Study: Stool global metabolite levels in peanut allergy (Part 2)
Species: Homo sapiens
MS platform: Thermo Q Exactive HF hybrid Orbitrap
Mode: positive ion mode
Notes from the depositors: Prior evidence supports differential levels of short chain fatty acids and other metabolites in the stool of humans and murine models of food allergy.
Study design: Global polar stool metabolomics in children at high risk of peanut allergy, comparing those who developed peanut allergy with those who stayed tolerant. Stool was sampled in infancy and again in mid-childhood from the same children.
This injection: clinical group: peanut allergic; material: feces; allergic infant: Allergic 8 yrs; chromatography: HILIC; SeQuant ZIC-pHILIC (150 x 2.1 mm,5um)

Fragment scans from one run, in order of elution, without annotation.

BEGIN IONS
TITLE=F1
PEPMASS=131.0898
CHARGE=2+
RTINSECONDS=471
85.0847 100
131.0900 67
84.0815 24
85.0484 23
84.0452 5
END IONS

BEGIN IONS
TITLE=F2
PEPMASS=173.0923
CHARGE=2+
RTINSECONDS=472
86.0971 100
132.1022 44
173.0923 25
95.0610 8
155.0818 7
137.0712 6
69.0707 6
81.0454 5
109.0766 3
END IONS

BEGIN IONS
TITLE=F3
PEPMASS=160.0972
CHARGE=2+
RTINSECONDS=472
160.0970 100
98.0971 18
142.0864 9
83.0737 7
58.0661 3
70.0660 3
87.0446 2
71.0693 2
114.0918 1
82.0662 1
124.0762 1
98.0607 1
96.0812 1
100.0766 1
74.0609 1
107.8636 1
78.5856 1
132.0767 1
END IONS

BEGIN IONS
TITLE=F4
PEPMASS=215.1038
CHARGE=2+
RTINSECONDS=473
197.0923 100
179.0818 30
215.1031 17
97.0402 10
55.0552 7
137.0711 7
151.0866 7
180.0660 6
167.0818 5
198.0766 5
162.0551 4
169.0972 3
134.0605 3
END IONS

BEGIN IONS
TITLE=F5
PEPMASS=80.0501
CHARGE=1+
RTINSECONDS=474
80.0503 100
53.0395 2
END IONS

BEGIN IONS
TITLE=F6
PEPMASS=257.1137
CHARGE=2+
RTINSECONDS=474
257.1132 100
81.0455 18
239.1027 13
123.0556 12
95.0611 8
69.0343 4
141.0657 4
END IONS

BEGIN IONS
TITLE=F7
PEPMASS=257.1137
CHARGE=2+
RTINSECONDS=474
257.1133 100
81.0455 23
123.0556 14
239.1029 13
95.0610 9
69.0344 4
141.0656 3
END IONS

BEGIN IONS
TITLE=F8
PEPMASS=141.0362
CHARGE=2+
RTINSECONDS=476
123.0556 100
81.0455 57
95.0610 24
END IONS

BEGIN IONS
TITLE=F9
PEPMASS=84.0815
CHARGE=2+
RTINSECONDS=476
84.0815 100
82.0660 6
56.0503 4
78.4832 1
85.7798 1
78.4963 1
78.4781 1
82.0073 1
94.1432 1
96.2091 1
94.1366 1
78.4506 1
75.1769 1
85.7740 1
89.8125 1
82.0266 1
78.5014 1
81.9728 1
78.5377 1
89.8344 1
85.7426 1
98.8134 1
75.1940 1
85.7943 1
82.0204 1
85.8414 1
75.1615 1
75.1889 1
85.7605 1
78.4908 1
70.6855 1
78.5734 1
78.5220 1
66.4206 1
END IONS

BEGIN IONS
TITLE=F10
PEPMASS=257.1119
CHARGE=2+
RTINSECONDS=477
257.1133 100
81.0455 19
239.1028 14
123.0556 14
95.0610 8
69.0344 5
141.0658 3
END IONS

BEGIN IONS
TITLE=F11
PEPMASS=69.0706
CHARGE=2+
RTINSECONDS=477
69.0707 100
82.1055 93
75.2379 92
85.8802 82
75.2654 78
77.9362 78
82.0361 78
78.5490 76
78.5444 75
85.8706 73
82.0288 71
82.0635 69
78.5017 67
78.3467 66
85.8243 65
85.8869 61
78.5093 57
75.1886 56
78.4681 56
END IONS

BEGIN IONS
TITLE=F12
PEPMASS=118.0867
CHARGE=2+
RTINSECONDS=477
118.0866 100
58.0660 16
59.0738 14
72.0816 5
55.0550 1
END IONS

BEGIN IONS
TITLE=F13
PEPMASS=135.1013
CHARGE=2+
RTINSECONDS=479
73.0657 100
87.1006 87
86.3552 33
86.2695 32
75.8254 32
86.4914 31
104.4386 28
82.4797 28
70.6893 28
96.2174 28
78.9643 27
78.9341 26
82.6574 26
122.3250 26
86.5039 26
77.7435 25
115.9762 25
79.2513 25
64.4083 25
79.1618 24
75.6408 24
79.1752 24
82.6920 24
107.8712 24
78.9598 23
86.0974 23
82.7179 22
119.9410 22
79.0679 22
79.1326 21
94.9018 21
69.7606 21
79.0541 20
79.0738 18
56.8974 18
END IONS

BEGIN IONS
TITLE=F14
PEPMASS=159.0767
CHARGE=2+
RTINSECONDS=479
70.0659 100
113.0713 59
116.0708 18
159.0764 15
114.0553 8
141.0656 5
END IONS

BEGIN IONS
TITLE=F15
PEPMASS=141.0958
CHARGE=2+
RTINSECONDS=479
123.0556 100
81.0455 46
95.0610 19
END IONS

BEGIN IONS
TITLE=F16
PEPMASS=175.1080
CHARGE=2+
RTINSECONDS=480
129.1025 100
72.0816 98
118.0866 74
175.1090 12
86.0970 10
55.0553 9
157.0979 3
87.1011 3
79.7476 3
END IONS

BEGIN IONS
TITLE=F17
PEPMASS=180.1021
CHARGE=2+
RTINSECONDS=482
180.1021 100
80.0502 56
101.0602 26
92.1109 20
55.0551 19
139.1191 9
150.0916 7
83.0498 5
94.0658 4
59.0500 4
120.0813 4
53.0395 3
134.0601 3
END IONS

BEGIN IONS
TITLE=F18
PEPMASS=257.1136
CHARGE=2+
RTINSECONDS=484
257.1134 100
81.0455 16
239.1028 12
123.0556 11
95.0610 8
69.0343 5
141.0661 2
END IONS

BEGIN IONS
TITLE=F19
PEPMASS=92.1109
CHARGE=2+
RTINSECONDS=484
92.1109 100
74.0875 73
61.0652 11
69.7409 6
72.6201 6
75.8305 5
107.8790 5
86.4128 5
82.6163 5
86.5922 5
58.9333 5
72.6775 5
79.1283 5
79.0488 5
75.7422 5
56.0132 5
79.0543 5
79.1351 5
67.0903 5
75.8772 4
107.5917 4
64.7965 4
62.1279 4
82.6920 4
END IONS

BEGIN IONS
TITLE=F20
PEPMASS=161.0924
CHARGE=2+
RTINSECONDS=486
100.0762 100
90.0557 60
161.0925 29
115.0953 20
115.0875 9
86.2515 5
78.8740 5
70.0657 5
78.8988 4
75.7421 4
131.1880 4
78.9744 4
79.0946 4
78.9115 4
153.0135 4
69.6778 4
86.3577 4
77.9350 4
96.2165 4
99.3077 4
78.9182 4
72.0814 4
82.3852 4
58.0660 3
82.6277 3
75.5560 3
82.4424 3
119.5551 3
75.7368 3
59.5130 3
82.4046 3
69.7196 3
END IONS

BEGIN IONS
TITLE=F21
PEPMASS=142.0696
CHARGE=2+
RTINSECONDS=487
124.0593 100
142.0696 40
82.0486 36
96.0642 18
81.0456 16
82.0428 6
95.0611 5
END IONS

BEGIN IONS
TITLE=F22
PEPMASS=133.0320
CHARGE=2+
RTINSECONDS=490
87.1004 100
87.0270 75
133.0320 53
61.0115 43
86.0971 24
70.0740 13
85.0291 10
58.9958 6
105.0009 4
85.0113 4
69.0707 3
57.0344 3
77.0064 3
105.0373 3
END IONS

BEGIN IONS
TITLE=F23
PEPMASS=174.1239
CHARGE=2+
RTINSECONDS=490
174.1241 100
87.0448 10
71.0612 10
104.0710 4
57.0456 4
87.1004 3
86.0972 2
86.0608 2
133.1056 2
143.0817 2
69.0343 1
88.0875 1
128.1072 1
114.0557 1
156.1024 1
125.0713 1
END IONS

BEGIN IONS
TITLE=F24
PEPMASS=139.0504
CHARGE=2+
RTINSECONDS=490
139.0504 100
121.0400 55
93.0453 30
92.1109 23
95.0610 13
66.0347 4
74.0875 3
68.0505 3
97.0402 2
END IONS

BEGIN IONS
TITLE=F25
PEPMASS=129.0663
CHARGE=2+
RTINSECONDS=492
86.0607 100
84.0452 90
69.0344 67
129.0662 53
84.0816 45
58.0661 36
56.0141 23
73.0403 18
112.0400 15
85.6887 5
101.0715 4
85.7444 4
94.0399 4
77.9405 4
58.9358 3
132.0509 3
143.8790 3
98.6580 3
78.3409 3
78.3727 3
96.2248 3
78.5632 3
END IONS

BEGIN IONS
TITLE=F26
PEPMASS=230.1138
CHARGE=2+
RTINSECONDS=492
230.1141 100
70.0660 18
184.1088 4
115.0869 3
159.0763 3
71.0499 3
212.1051 2
68.0504 1
90.0557 1
141.0659 1
172.0609 1
95.0616 1
END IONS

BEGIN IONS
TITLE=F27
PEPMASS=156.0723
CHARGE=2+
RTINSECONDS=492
109.0638 100
60.0575 80
138.0487 67
63.0182 47
156.0723 23
107.0659 19
91.0406 7
78.0679 6
77.0281 4
END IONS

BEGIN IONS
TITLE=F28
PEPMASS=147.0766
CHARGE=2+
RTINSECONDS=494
129.0661 100
86.0607 34
129.0541 23
84.0452 18
104.0713 18
112.0399 14
69.0344 13
100.0557 12
130.0502 10
58.0660 10
123.9646 8
56.0142 3
107.8760 3
78.1593 3
64.9282 3
END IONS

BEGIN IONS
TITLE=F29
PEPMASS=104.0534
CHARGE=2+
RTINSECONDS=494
61.0115 100
56.0504 37
END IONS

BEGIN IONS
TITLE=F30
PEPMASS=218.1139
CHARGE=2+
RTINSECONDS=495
70.0660 100
159.0766 79
201.0872 69
114.0554 41
115.0870 23
113.0715 23
183.0768 16
172.0970 15
200.0926 13
200.1281 13
157.0974 11
155.0816 8
60.0455 5
86.0609 5
154.0872 4
END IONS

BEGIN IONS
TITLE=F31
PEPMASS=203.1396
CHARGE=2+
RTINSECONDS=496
140.1071 100
84.0815 89
203.1393 40
157.1340 18
116.0710 5
130.0863 5
70.0660 3
END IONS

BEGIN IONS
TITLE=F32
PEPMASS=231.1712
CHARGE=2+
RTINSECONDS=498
231.1705 100
84.0815 83
129.1025 70
147.1129 33
57.0708 24
130.0865 22
168.1384 15
213.1601 12
195.1490 10
70.0660 7
214.1435 5
85.0656 4
71.0694 4
101.1082 3
END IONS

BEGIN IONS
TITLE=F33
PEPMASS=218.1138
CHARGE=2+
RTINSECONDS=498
70.0660 100
159.0767 72
201.0874 63
114.0555 44
113.0715 24
115.0871 24
172.0970 20
183.0765 14
200.1282 14
200.0927 13
157.0979 9
154.0861 7
86.0605 6
60.0454 6
155.0816 6
182.1162 3
END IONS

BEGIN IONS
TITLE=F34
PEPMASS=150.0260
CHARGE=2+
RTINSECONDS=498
104.0534 100
56.0504 73
133.0320 68
61.0115 50
102.0555 23
87.0270 7
74.0608 5
74.0245 5
END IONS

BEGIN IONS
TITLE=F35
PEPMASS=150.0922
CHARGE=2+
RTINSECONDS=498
104.0534 100
56.0504 77
133.0320 69
61.0115 56
102.0555 23
87.0270 8
74.0245 6
74.0608 5
84.0452 3
END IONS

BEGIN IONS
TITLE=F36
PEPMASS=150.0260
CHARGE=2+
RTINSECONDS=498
104.0534 100
56.0504 76
133.0320 70
61.0115 53
102.0555 23
87.0270 8
74.0245 6
74.0609 5
END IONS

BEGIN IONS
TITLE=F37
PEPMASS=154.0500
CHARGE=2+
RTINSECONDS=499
154.0499 100
92.0502 9
113.0002 7
126.0555 5
108.0446 3
136.0395 3
80.0501 2
53.0395 1
109.0530 1
110.0607 1
75.7519 1
86.4177 1
79.0625 1
86.3518 1
79.0833 1
86.4351 1
90.4861 1
56.0504 1
82.6171 1
121.7774 1
94.7786 1
136.0758 1
82.6713 1
END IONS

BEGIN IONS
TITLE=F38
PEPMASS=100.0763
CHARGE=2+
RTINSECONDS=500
100.0762 100
56.0504 12
82.0659 4
83.0863 3
55.0551 1
79.1716 1
79.1866 1
72.0817 1
86.5460 1
82.7443 1
86.5293 1
90.6169 1
79.2277 1
86.6073 1
96.2155 1
82.7877 1
70.6900 1
75.8817 1
57.4284 1
69.8203 1
82.7822 1
79.2232 1
82.7275 1
82.8280 1
69.8513 1
110.2069 1
75.8497 1
79.2608 1
72.7233 1
83.0498 1
72.7144 1
86.5934 1
86.5867 1
86.5799 1
75.9235 1
67.0113 1
END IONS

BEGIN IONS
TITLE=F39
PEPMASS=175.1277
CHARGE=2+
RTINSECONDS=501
175.1278 100
87.0447 7
71.0613 6
72.0647 5
88.0484 5
72.0817 5
129.1029 4
118.0872 2
75.7738 2
86.0610 2
140.0710 2
87.0645 2
104.0710 2
79.2851 2
105.0753 1
86.6275 1
115.9514 1
57.0459 1
112.0768 1
130.0868 1
82.6818 1
153.9012 1
114.0553 1
72.6510 1
79.3579 1
86.3585 1
79.1017 1
77.9336 1
79.1831 1
79.2902 1
94.8762 1
79.3139 1
72.0588 1
90.5488 1
184.4572 1
64.4120 1
END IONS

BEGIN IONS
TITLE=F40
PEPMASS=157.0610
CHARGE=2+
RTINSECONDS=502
111.0557 100
157.0610 72
83.0611 24
82.0533 22
END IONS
